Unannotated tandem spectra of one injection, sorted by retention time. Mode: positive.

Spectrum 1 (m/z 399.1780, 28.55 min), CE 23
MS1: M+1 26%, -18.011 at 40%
50.6984 | 0.02; 53.0984 | 0.02; 57.1860 | 0.02; 63.1068 | 0.02; 72.1080 | 0.02; 73.4210 | 0.03; 96.8497 | 0.02; 124.7011 | 0.02; 135.4223 | 0.03; 167.4031 | 0.02; 193.2475 | 0.02; 262.6227 | 0.02; 355.8865 | 0.02; 399.1777 | 1.00

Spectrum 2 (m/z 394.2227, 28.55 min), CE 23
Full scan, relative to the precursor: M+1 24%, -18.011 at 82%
50.8990 | 0.77; 116.1471 | 0.82; 155.1535 | 0.74; 209.2269 | 0.78; 245.9089 | 0.79; 264.8586 | 1.00; 335.9396 | 0.84

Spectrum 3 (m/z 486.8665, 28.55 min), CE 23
58.9255 | 0.94; 82.1097 | 1.00; 112.8697 | 0.92; 214.2071 | 0.95; 407.1454 | 0.88

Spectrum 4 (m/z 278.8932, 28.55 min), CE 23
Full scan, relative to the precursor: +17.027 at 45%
67.1953 | 0.95; 67.8890 | 1.00; 74.2107 | 0.84; 97.7091 | 0.88; 109.2208 | 0.95; 181.2607 | 0.91

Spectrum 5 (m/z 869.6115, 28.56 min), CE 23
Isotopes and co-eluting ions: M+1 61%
285.7757 | 0.24; 303.8241 | 0.21; 486.5627 | 0.24; 708.5398 | 1.00; 730.9147 | 0.22; 869.6134 | 0.34

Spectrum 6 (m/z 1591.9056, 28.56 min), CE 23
171.2949 | 0.79; 207.3102 | 0.75; 208.7774 | 0.78; 228.9328 | 1.00; 236.0110 | 0.69; 278.5251 | 0.74; 468.7554 | 0.83; 528.5967 | 0.77; 822.5609 | 0.87; 1203.2035 | 0.89; 1230.3586 | 0.99; 1589.2177 | 0.96

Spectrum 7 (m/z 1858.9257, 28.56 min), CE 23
323.3898 | 0.72; 333.2262 | 0.85; 431.6346 | 0.80; 516.7756 | 0.82; 526.6891 | 0.75; 1083.3749 | 1.00; 1434.1741 | 0.87

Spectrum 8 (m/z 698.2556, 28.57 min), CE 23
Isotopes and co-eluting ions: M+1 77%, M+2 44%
131.1025 | 0.38; 178.0986 | 0.30; 214.9827 | 0.31; 221.0841 | 0.30; 239.0946 | 0.77; 295.1040 | 0.97; 369.1214 | 1.00; 377.8779 | 0.37; 395.8946 | 0.34; 543.0308 | 0.34

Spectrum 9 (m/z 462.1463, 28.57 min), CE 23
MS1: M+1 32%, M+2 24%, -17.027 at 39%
86.8781 | 0.96; 120.9498 | 0.86; 131.1208 | 0.95; 165.0653 | 0.95; 182.2069 | 0.97; 299.7387 | 1.00; 358.8501 | 0.81

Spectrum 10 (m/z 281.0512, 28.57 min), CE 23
83.9135 | 0.47; 85.9613 | 0.49; 97.0687 | 0.47; 202.0658 | 1.00; 244.9828 | 0.52; 281.0524 | 0.71

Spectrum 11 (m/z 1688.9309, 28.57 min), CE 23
192.4951 | 0.82; 219.5196 | 0.87; 220.5087 | 0.79; 225.3404 | 0.85; 295.5153 | 0.88; 334.7407 | 0.94; 534.7333 | 0.99; 613.6392 | 1.00; 1262.0823 | 0.94

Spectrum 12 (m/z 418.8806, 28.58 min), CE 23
79.0359 | 0.59; 101.1179 | 0.52; 202.0890 | 1.00; 229.1679 | 0.59; 350.8917 | 0.55

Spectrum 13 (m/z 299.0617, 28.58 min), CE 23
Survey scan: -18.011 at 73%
50.2626 | 0.82; 54.7497 | 0.81; 54.7513 | 0.71; 60.5671 | 0.74; 131.2990 | 0.76; 153.2045 | 0.75; 163.5137 | 0.80; 171.9315 | 0.80; 178.5502 | 0.92; 203.5442 | 0.63; 226.5742 | 0.76; 299.0615 | 1.00

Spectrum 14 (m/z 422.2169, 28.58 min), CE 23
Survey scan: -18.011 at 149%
52.9903 | 1.00; 146.8708 | 0.93; 211.0628 | 0.91; 304.1165 | 0.96

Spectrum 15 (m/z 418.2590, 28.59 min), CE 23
70.0389 | 1.00; 112.9247 | 0.94; 231.2142 | 0.91; 248.8222 | 0.86

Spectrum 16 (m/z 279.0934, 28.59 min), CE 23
54.0333 | 0.19; 80.9479 | 0.32; 120.9803 | 0.19; 156.1231 | 0.20; 164.8221 | 0.19; 272.3195 | 0.26; 279.0927 | 1.00

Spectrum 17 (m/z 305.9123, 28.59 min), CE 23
134.8844 | 0.98; 163.8321 | 0.93; 187.1649 | 1.00; 289.2556 | 0.91

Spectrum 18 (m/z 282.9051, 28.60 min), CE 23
66.9638 | 0.99; 74.0700 | 0.81; 104.0648 | 0.92; 108.9684 | 1.00; 116.8633 | 0.96; 121.0535 | 0.93; 149.9831 | 0.85; 174.0065 | 0.98; 208.9168 | 1.00

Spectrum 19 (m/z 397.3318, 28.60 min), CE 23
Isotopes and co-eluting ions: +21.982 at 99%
85.9489 | 0.57; 87.9874 | 0.60; 138.8235 | 0.60; 202.0659 | 1.00; 213.0987 | 0.61; 317.0506 | 0.61

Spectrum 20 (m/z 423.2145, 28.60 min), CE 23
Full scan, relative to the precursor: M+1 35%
73.0043 | 0.13; 101.0831 | 0.16; 104.9373 | 0.14; 135.9751 | 0.15; 174.7960 | 0.16; 317.8713 | 0.18; 324.2513 | 0.16; 423.2140 | 1.00

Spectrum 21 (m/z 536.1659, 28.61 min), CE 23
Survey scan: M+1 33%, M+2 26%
133.8725 | 0.26; 195.9137 | 0.26; 215.0536 | 0.27; 281.0495 | 0.29; 299.0620 | 1.00; 415.0359 | 0.56; 423.1895 | 0.27; 461.1900 | 0.24; 500.1823 | 0.27; 503.1084 | 0.50

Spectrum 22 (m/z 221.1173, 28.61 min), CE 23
80.8791 | 0.10; 90.9764 | 0.50; 117.9046 | 0.10; 164.2114 | 0.09; 221.1170 | 1.00

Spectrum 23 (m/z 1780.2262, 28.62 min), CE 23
202.0888 | 1.00; 230.1955 | 0.64; 450.6587 | 0.53; 540.7139 | 0.54; 553.0058 | 0.58; 631.8565 | 0.55; 886.9069 | 0.54; 1020.7442 | 0.50; 1186.7286 | 0.63; 1359.3898 | 0.66

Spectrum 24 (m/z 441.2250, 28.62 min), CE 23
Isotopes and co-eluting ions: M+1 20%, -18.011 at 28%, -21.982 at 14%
53.9415 | 0.05; 115.8998 | 0.05; 441.2245 | 1.00

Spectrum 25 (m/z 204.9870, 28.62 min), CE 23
59.0315 | 0.07; 88.9782 | 0.22; 90.9686 | 0.09; 90.9920 | 0.08; 104.0191 | 0.09; 150.8970 | 0.09; 204.9870 | 1.00

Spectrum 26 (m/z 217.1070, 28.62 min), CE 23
72.9895 | 0.23; 123.9587 | 0.19; 132.1453 | 0.22; 155.0704 | 0.28; 156.8936 | 0.18; 195.0083 | 0.23; 217.1064 | 1.00

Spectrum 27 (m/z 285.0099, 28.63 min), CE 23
95.9098 | 0.58; 152.8555 | 0.52; 202.0657 | 1.00

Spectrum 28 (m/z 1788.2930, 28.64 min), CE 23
157.6680 | 0.78; 178.2102 | 1.00; 200.8429 | 0.80; 275.7284 | 0.77; 293.2293 | 0.80; 305.4130 | 0.84; 374.3141 | 0.90; 439.1768 | 0.68; 505.8216 | 0.81; 591.5676 | 0.76; 634.5269 | 0.86; 926.4399 | 0.84

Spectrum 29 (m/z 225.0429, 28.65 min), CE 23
69.9744 | 0.34; 155.1735 | 0.41; 202.0657 | 0.46; 204.8953 | 0.44; 207.9556 | 0.36; 225.0434 | 1.00

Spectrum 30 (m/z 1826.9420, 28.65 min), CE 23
183.5030 | 0.77; 185.5059 | 0.86; 202.0658 | 1.00; 240.8448 | 0.65; 243.8028 | 0.79; 341.2424 | 0.68; 1145.6423 | 0.72; 1494.3896 | 0.83

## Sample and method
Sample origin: Homo sapiens
Instrument: Thermo Orbitrap Exploris 240
Study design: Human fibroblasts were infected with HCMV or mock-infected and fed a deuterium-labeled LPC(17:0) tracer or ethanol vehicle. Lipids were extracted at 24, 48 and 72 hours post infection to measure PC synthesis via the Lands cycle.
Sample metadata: material: cultured fibroblast cells; strain: HFF-hTERT fibroblasts; time: 72 hours post infection; treatment: HCMV infection (TB40/E-GFP); sample source: Primary human fibroblast cells (HFF)
Study: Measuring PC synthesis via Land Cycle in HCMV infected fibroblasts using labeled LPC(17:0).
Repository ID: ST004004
